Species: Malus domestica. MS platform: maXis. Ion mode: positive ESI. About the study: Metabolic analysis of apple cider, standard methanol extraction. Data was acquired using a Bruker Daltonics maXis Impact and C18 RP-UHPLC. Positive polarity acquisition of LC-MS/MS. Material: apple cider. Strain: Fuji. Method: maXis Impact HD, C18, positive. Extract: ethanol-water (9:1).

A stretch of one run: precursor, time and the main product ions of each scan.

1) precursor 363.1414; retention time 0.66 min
86.0348/0.15  150.0525/0.07  176.0681/0.06
205.0667/0.05  232.1053/0.10  260.1015/0.30
276.0960/0.05  278.1125/0.35  279.1145/0.06
304.0403/0.06  304.0932/1.00  305.0970/0.14

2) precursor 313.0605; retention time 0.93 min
112.9915/0.07  131.0010/0.77  147.0447/0.10
149.0115/1.00  167.0220/0.51  175.0034/0.06
177.0054/0.08  193.0171/0.15  193.0397/0.11
195.0173/0.08  203.0230/0.07  211.0292/0.18
212.0313/0.07  221.0305/0.10  239.0218/0.07
239.0426/0.16  257.0317/0.09  295.0493/0.06

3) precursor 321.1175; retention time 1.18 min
85.0297/0.06  134.9751/0.06  145.0853/0.08
148.9905/0.16  149.0107/0.09  150.9700/0.06
162.9867/0.06  163.0428/0.06  164.9843/1.00
165.9893/0.09  177.0197/0.09  187.0057/0.09
205.0148/0.17  206.9917/0.09  207.0537/0.06
229.0165/0.10  246.9881/0.08  261.0430/0.14

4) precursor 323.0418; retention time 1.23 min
116.9633/0.06  131.0023/0.06  134.9726/0.12
146.9725/0.09  148.9891/0.32  149.9917/0.06
162.9892/0.09  163.0063/0.08  164.9837/1.00
167.0241/0.06  177.0190/0.10  187.0035/0.09
205.0145/0.29  206.9926/0.13  231.0273/0.06
233.0406/0.06  261.0413/0.26  263.0179/0.06

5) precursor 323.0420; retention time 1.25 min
116.9623/0.09  141.0185/0.06  146.9732/0.10
148.9892/0.38  150.9672/0.12  159.0108/0.10
162.9676/0.06  162.9889/0.06  163.0054/0.07
164.9833/1.00  165.9838/0.07  174.9807/0.06
177.0186/0.17  187.0034/0.09  205.0153/0.23
206.9953/0.12  231.0269/0.07  261.0424/0.18

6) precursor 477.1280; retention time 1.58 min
123.0432/0.07  164.9829/0.05  165.0543/0.04
185.0114/0.15  202.0407/0.06  203.0219/0.46
211.0443/0.04  221.0325/1.00  222.0364/0.06
239.0429/0.22  254.9953/0.04  257.0327/0.05
329.0307/0.09  331.0701/0.37  332.0735/0.05
349.0799/0.22

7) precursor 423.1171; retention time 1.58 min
131.0009/0.04  149.0121/0.05  174.9903/0.05
185.0114/0.15  193.0010/0.05  203.0222/0.47
221.0326/1.00  222.0360/0.09  239.0428/0.19
249.0281/0.09  267.0387/0.04  277.0594/0.71
278.0627/0.07  331.0706/0.09

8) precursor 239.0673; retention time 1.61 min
101.0229/0.62  103.0052/0.28  106.0095/0.42
110.9755/0.29  112.0102/0.19  115.0143/0.80
121.0162/0.45  128.9853/0.41  146.9969/0.48
147.0117/0.57  156.0173/0.56  156.9803/0.43
165.0074/0.26  174.9914/0.75  185.0110/0.19
193.0010/1.00  203.0220/0.42  221.0320/0.76

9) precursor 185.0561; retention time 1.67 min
56.9671/0.07  84.0149/0.28  93.0203/1.00
99.0203/0.28  102.0241/0.08  110.9748/0.08
112.0289/0.13  123.0424/0.12  125.0191/0.08
128.9846/0.08  131.0016/0.13  131.9753/0.08
134.0222/0.14  146.9964/0.09  149.0096/0.19
156.9813/0.16  165.0062/0.08  174.9890/0.06

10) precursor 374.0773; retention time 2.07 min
117.0336/0.06  135.0443/0.12  143.0021/0.06
145.0293/0.10  163.0379/1.00  164.0421/0.21
197.0424/0.06  199.0941/0.05  215.0510/0.11

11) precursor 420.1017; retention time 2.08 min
131.0033/0.04  135.0440/0.09  145.0263/0.07
149.0108/0.07  162.0398/0.05  163.0384/1.00
164.0416/0.08  167.0215/0.05  203.0230/0.06
221.0319/0.04  231.0168/0.06  249.0264/0.04
250.0505/0.07  267.0347/0.04  273.0263/0.09
295.0598/0.08  299.1122/0.05  411.0556/0.05

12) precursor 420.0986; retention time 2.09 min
117.0323/0.05  131.0000/0.05  135.0424/0.12
145.0284/0.08  149.0114/0.06  162.0350/0.07
163.0388/1.00  164.0414/0.09  203.0212/0.06
213.0071/0.04  221.0320/0.05  231.0148/0.05
249.0246/0.06  250.0544/0.07  273.0237/0.08
295.0608/0.05  299.1078/0.05  411.0615/0.05

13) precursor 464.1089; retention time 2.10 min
135.0457/0.13  145.0269/0.04  163.0391/1.00
164.0420/0.08  185.0178/0.05  213.0537/0.05
239.0438/0.05  249.0281/0.06  295.0587/0.13
303.1024/0.08

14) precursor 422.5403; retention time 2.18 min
112.9894/0.07  131.0001/0.10  135.0441/0.08
145.0243/0.10  149.0110/0.22  162.0369/0.25
163.0385/1.00  164.0427/0.08  167.0248/0.07
185.0105/0.10  203.0264/0.08  231.0175/0.09
249.0247/0.07  250.0519/0.38  273.0297/0.07
277.0587/0.18  282.0872/0.11  299.1148/0.13

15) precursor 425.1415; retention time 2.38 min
123.0798/0.04  131.0007/0.09  147.0430/0.07
149.0111/0.08  167.0213/0.05  179.1067/0.06
183.1010/0.08  185.0127/0.05  203.0287/0.06
207.1375/0.06  219.0181/0.05  221.0338/0.14
231.0052/0.05  234.9890/0.05  235.0615/0.09
249.0244/0.05  295.0605/0.06  425.1398/1.00

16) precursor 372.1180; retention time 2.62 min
113.0232/0.06  135.0441/0.09  141.0201/0.11
145.0294/0.08  159.1007/0.16  163.0387/1.00
164.0418/0.13  177.0466/0.06  195.0537/0.06
303.0713/0.05

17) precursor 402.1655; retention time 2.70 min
85.0293/0.09  97.0273/0.05  119.0491/0.10
127.0393/0.10  131.0036/0.11  145.0485/0.18
147.0431/1.00  148.0479/0.11  149.0115/0.08
167.0229/0.06  195.0335/0.05  213.0782/0.05
235.0515/0.05  267.0338/0.05  297.0628/0.06
305.0555/0.10  323.0653/0.07  397.0760/0.06

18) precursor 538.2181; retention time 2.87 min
95.0867/0.23  123.0787/0.31  149.0941/0.24
161.1327/0.16  162.0670/0.15  163.0342/0.19
207.1378/1.00  213.0534/0.21  223.1320/0.17
239.0894/0.31  248.0858/0.16  288.1086/0.22
291.0395/0.21  309.0473/0.19  329.1564/0.27
335.0925/0.27  361.0947/0.34  493.1407/0.15

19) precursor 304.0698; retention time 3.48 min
98.9764/0.24  107.0490/1.00  128.9868/0.24
137.0219/0.69  149.0115/0.36  153.0176/0.96
158.9954/0.23  163.0396/0.26  165.0177/0.25
175.0334/0.25  201.0055/0.26  202.1057/0.35
206.9931/0.47  219.0135/0.28  225.0049/0.39
229.0484/0.79  243.0153/0.97  257.0452/0.48

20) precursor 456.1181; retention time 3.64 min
85.0289/0.07  97.0277/0.05  107.0490/0.16
127.0376/0.05  169.0482/0.07  238.0481/0.05
243.0154/0.05  247.0535/0.07  261.0275/0.05
275.0919/0.08  297.0712/0.05  313.0373/0.15
314.0404/0.04  331.0489/1.00  332.0529/0.18
349.0589/1.00  350.0625/0.15  391.0700/0.05

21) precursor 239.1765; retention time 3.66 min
107.0497/0.14  111.0565/0.32  120.0624/0.54
129.0673/0.28  143.0369/0.16  157.0543/0.38
161.0479/0.24  171.0684/0.19  175.0636/0.63
185.0839/0.24  189.0792/0.31  193.0741/1.00
203.0943/0.81  207.0884/0.37  219.0891/0.30
221.1055/0.98  225.0067/0.13  237.0973/0.13

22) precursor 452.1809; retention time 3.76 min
121.0659/0.06  121.1025/0.06  131.0013/0.05
171.1163/0.06  175.1124/0.05  189.1255/0.05
193.1178/0.05  203.0523/0.25  217.1215/0.11
235.1336/0.12  275.0773/0.06  291.1205/0.41
292.1188/0.07  293.1356/0.31  302.0386/0.10
317.0650/1.00  318.0691/0.26  319.0703/0.05

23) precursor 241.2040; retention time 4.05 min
95.0831/0.21  116.9836/0.19  149.0125/0.45
175.0369/0.19  177.0539/0.22  187.0489/1.00
187.0753/0.81  197.0577/0.33  215.0684/0.54

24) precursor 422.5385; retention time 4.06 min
98.9750/0.10  131.0012/0.58  149.0115/1.00
151.0125/0.12  167.0199/0.27  203.0200/0.20
221.0303/0.44  237.0271/0.10  239.0423/0.17
241.0556/0.10  277.0603/0.25

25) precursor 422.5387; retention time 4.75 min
131.0025/0.73  149.0110/1.00  167.0219/0.35
170.9939/0.14  202.1037/0.16  203.0515/0.20
221.0337/0.57  239.0415/0.13  277.0595/0.14

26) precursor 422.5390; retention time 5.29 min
131.0008/1.00  149.0130/0.91  167.0210/0.31
202.1071/0.20  203.0244/0.24  221.0310/0.47
223.0479/0.23  239.0428/0.23

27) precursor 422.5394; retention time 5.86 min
98.9739/0.35  131.0023/0.64  134.9986/0.23
149.0116/1.00  167.0238/0.49  185.0222/0.21
221.0339/0.49  223.0491/0.22

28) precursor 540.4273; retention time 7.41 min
102.0911/0.13  123.1157/0.15  283.2616/0.34
284.2599/0.04  340.3224/1.00  341.3222/0.30
342.3297/0.04  366.3379/0.08  540.4277/0.19

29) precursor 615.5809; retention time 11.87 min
129.9875/0.03  135.0031/0.11  158.9634/0.03
179.0294/0.06  184.8902/0.03  184.9804/0.07
296.9917/0.03  341.0172/0.04  615.5804/1.00

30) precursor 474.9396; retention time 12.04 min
90.9760/0.11  132.9863/0.17  135.0022/1.00
136.0054/0.08  158.9633/0.23  179.0249/0.06
184.9772/0.28  226.9489/0.17  227.0450/0.17
270.9749/0.22  296.9925/0.07  472.3768/0.05
473.3550/0.08

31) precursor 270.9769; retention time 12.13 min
135.0028/1.00  148.0889/0.09  230.1390/0.10
231.1419/0.06

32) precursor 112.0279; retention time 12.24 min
56.9670/0.53  57.9386/0.84  59.9342/0.77
72.9381/0.63  82.9805/0.51  84.0170/0.36
89.0026/0.33  90.9471/0.63  92.9482/0.50
93.0222/0.52  97.0094/0.95  98.0059/0.58
99.9477/0.70  100.9903/0.44  103.9450/0.50
106.0152/1.00  107.0125/0.49  108.9591/0.35

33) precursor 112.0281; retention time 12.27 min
56.9671/0.67  57.9368/0.39  59.9309/0.45
72.9369/0.58  82.9805/0.64  84.0169/0.36
88.0040/0.26  90.9485/1.00  92.9476/0.26
93.0193/0.85  96.0099/0.32  97.0110/0.62
98.0076/0.51  99.9478/0.40  100.9423/0.24
100.9902/0.37  101.9479/0.47  106.0160/0.32

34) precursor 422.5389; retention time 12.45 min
116.9837/0.22  131.0005/1.00  134.9963/0.15
149.0109/0.79  167.0213/0.51  215.9042/0.29
242.9357/0.16  247.9074/0.20  253.8869/0.13
278.9138/0.13  393.9654/0.20

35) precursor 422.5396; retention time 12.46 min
98.9751/0.11  131.0010/0.45  145.0490/0.09
149.0115/1.00  164.9860/0.15  167.0228/0.37
215.8947/0.10  229.9113/0.10  241.8811/0.09
247.9062/0.13  265.9199/0.16  333.9489/0.08
349.9642/0.10  393.9693/0.12
